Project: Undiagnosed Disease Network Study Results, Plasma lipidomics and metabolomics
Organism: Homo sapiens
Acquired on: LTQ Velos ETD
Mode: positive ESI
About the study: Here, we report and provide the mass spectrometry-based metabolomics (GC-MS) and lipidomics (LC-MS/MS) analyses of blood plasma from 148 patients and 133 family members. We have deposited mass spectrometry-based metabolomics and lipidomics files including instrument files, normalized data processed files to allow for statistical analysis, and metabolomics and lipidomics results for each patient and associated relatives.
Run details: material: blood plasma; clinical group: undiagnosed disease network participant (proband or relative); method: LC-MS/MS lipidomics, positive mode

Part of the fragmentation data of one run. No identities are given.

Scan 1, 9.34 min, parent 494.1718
{"productMz": [134.9844, 295.1705, 325.2327, 409.1007, 419.0294, 420.0221, 434.2424, 435.4447, 445.0910, 475.3720, 476.3144, 477.3158, 485.2599, 486.2399], "y": [100, 114, 105, 167, 82, 88, 149, 168, 113, 173, 999, 339, 298, 100]}

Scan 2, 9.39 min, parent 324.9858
{"productMz": [109.1282, 123.0652, 127.1363, 177.1602, 221.0471, 235.9730, 237.0993, 261.2459, 265.2585, 267.1944, 289.3472, 293.3351, 307.1512, 308.0569], "y": [90, 145, 130, 76, 82, 82, 78, 114, 149, 223, 108, 97, 999, 184]}

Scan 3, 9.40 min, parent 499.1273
{"productMz": [439.1961, 480.4274, 481.3701, 482.2253], "y": [74, 65, 200, 999]}

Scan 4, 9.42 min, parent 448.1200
{"productMz": [343.8454, 431.2024, 431.9865, 439.2116, 439.8170], "y": [41, 106, 999, 181, 55]}

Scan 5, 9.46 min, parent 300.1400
{"productMz": [118.9590, 154.0949, 183.1423, 185.0517, 241.1600, 242.8036, 244.7288, 254.1704, 258.2476, 265.3034, 267.8531, 282.1958, 283.2174, 300.1385], "y": [143, 115, 88, 78, 107, 97, 117, 202, 139, 82, 78, 892, 742, 999]}

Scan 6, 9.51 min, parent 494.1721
{"productMz": [283.3124, 325.2812, 357.2559, 405.2971, 406.4856, 434.3327, 436.3463, 450.2811, 458.4038, 459.4338, 475.5108, 476.3523, 477.3770, 485.5041], "y": [104, 55, 49, 42, 48, 227, 102, 56, 95, 52, 194, 633, 999, 69]}

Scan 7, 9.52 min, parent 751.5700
{"productMz": [173.1252, 175.1795, 231.0746, 233.1565, 269.7522, 289.1444, 299.2836, 347.3919, 356.7732, 385.7569, 405.2841, 463.3887, 656.3943, 670.5225], "y": [999, 227, 677, 556, 371, 438, 207, 416, 234, 220, 280, 268, 236, 186]}

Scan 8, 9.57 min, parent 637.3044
{"productMz": [336.9839, 363.1373, 393.0456, 413.0511, 449.1195, 469.0780, 525.1539, 581.2103], "y": [212, 47, 687, 85, 57, 145, 214, 999]}

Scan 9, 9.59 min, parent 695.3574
{"productMz": [183.9491, 365.0654, 457.2823, 597.4578, 607.6693, 610.2144, 613.5159, 621.4561, 636.8055, 637.4907, 647.2352, 659.1833, 677.4210, 678.3305], "y": [179, 190, 558, 158, 162, 178, 153, 286, 210, 601, 152, 173, 999, 210]}

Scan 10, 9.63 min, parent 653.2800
{"productMz": [329.0974, 409.0634, 541.1573, 597.2202, 653.2832], "y": [84, 72, 327, 999, 833]}

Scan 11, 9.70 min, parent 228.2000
{"productMz": [175.0929, 193.0887, 210.2585, 211.1565], "y": [405, 932, 196, 999]}

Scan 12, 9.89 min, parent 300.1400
{"productMz": [282.2307, 283.2502], "y": [360, 999]}

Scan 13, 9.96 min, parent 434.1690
{"productMz": [237.0038, 385.0130, 416.9028], "y": [312, 999, 235]}

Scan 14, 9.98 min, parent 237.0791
{"productMz": [104.0432, 105.1144, 123.1241, 135.0040, 171.1410, 172.1284, 177.1436, 179.1217, 191.2130, 195.1969, 201.0367, 205.1477, 218.2609, 219.1796], "y": [999, 108, 64, 61, 87, 57, 112, 142, 94, 149, 58, 54, 139, 958]}

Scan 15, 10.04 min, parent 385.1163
{"productMz": [149.0449, 163.0605, 181.0711, 237.0795, 281.0512, 297.0462, 299.0617], "y": [109, 999, 193, 50, 253, 48, 167]}

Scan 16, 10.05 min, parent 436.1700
{"productMz": [163.0605, 165.0573, 237.0793, 238.0796, 239.0758], "y": [168, 89, 817, 330, 999]}

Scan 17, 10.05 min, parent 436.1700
{"productMz": [237.0399, 238.0415, 239.0286, 386.1797, 387.0291, 418.9086], "y": [101, 52, 159, 65, 999, 241]}

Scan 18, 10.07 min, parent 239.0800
{"productMz": [89.1226, 95.0896, 102.0678, 110.9354, 122.0438, 132.9727, 161.1637, 165.1320, 181.0631, 183.1997, 193.2183, 203.1942, 220.9617], "y": [49, 89, 55, 110, 113, 593, 98, 70, 84, 83, 180, 164, 999]}

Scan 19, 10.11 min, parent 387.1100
{"productMz": [162.9525, 163.9548, 164.9703, 181.0314, 282.9805], "y": [999, 262, 663, 55, 56]}

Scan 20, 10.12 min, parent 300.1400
{"productMz": [98.0111, 118.0318, 175.1456, 182.9962, 217.1647, 218.1656, 236.0939, 237.0993, 240.0451, 254.0476, 268.3019, 282.2878, 283.2196, 284.0138], "y": [54, 67, 81, 59, 84, 68, 80, 69, 236, 108, 62, 380, 999, 110]}

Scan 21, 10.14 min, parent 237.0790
{"productMz": [107.0712, 127.0292, 157.1679, 163.2036, 175.1452, 179.0398, 195.0038, 219.2277, 226.1218], "y": [156, 301, 67, 74, 341, 122, 215, 999, 108]}

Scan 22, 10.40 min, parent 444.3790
{"productMz": [104.1213, 145.1039, 153.9978, 163.0608, 215.8268, 300.1411, 322.8155, 328.8338, 341.0168, 357.0149, 359.0283, 359.1445, 386.1836, 395.2299], "y": [206, 396, 211, 307, 222, 594, 311, 284, 999, 453, 767, 389, 273, 197]}

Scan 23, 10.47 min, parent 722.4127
{"productMz": [532.2661, 533.2520, 722.4074], "y": [999, 133, 511]}

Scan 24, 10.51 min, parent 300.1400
{"productMz": [98.9639, 166.1203, 167.0880, 168.0992, 201.0907, 205.1348, 226.0119, 237.8776, 244.1252, 257.1783, 258.2134, 265.1072, 282.2342, 283.1336], "y": [93, 112, 162, 98, 175, 282, 198, 89, 136, 213, 467, 125, 999, 723]}

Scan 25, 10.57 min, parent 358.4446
{"productMz": [130.1237, 318.8577, 328.8509], "y": [497, 999, 518]}

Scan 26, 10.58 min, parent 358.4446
{"productMz": [130.1411, 183.1015, 195.1642, 211.1175, 269.3067, 271.1102, 298.2305, 299.2077, 312.1873, 317.1642, 323.1388, 324.3606, 340.2493, 341.2770], "y": [227, 420, 269, 305, 597, 256, 388, 279, 268, 243, 252, 251, 818, 999]}

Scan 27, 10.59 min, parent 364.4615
{"productMz": [115.0342, 122.0882, 210.0254, 263.0540, 277.2087, 304.1200, 306.1857, 307.1520, 309.1628, 320.2990, 323.3177, 329.1620, 346.2867, 347.2319], "y": [106, 86, 93, 183, 222, 120, 114, 120, 211, 167, 123, 91, 784, 999]}

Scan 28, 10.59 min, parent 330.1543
{"productMz": [145.1043, 186.0582, 258.0975, 268.2637, 330.1554], "y": [76, 122, 13, 6, 999]}

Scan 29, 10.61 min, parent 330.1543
{"productMz": [124.1596, 145.0906, 186.1002, 187.1555, 207.0737, 255.0995, 256.2006, 268.2245, 269.3216, 270.2104, 271.0887, 272.3005, 312.2422, 313.3064], "y": [65, 76, 447, 64, 999, 78, 78, 299, 105, 104, 65, 205, 280, 265]}

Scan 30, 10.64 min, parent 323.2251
{"productMz": [123.0494, 137.0764, 175.0926, 178.9620, 209.0114, 235.0539, 262.2902, 263.1543, 265.2460, 277.1901, 281.1348, 287.2393, 295.1472, 305.1152], "y": [114, 69, 116, 93, 140, 114, 107, 352, 129, 69, 79, 108, 78, 999]}
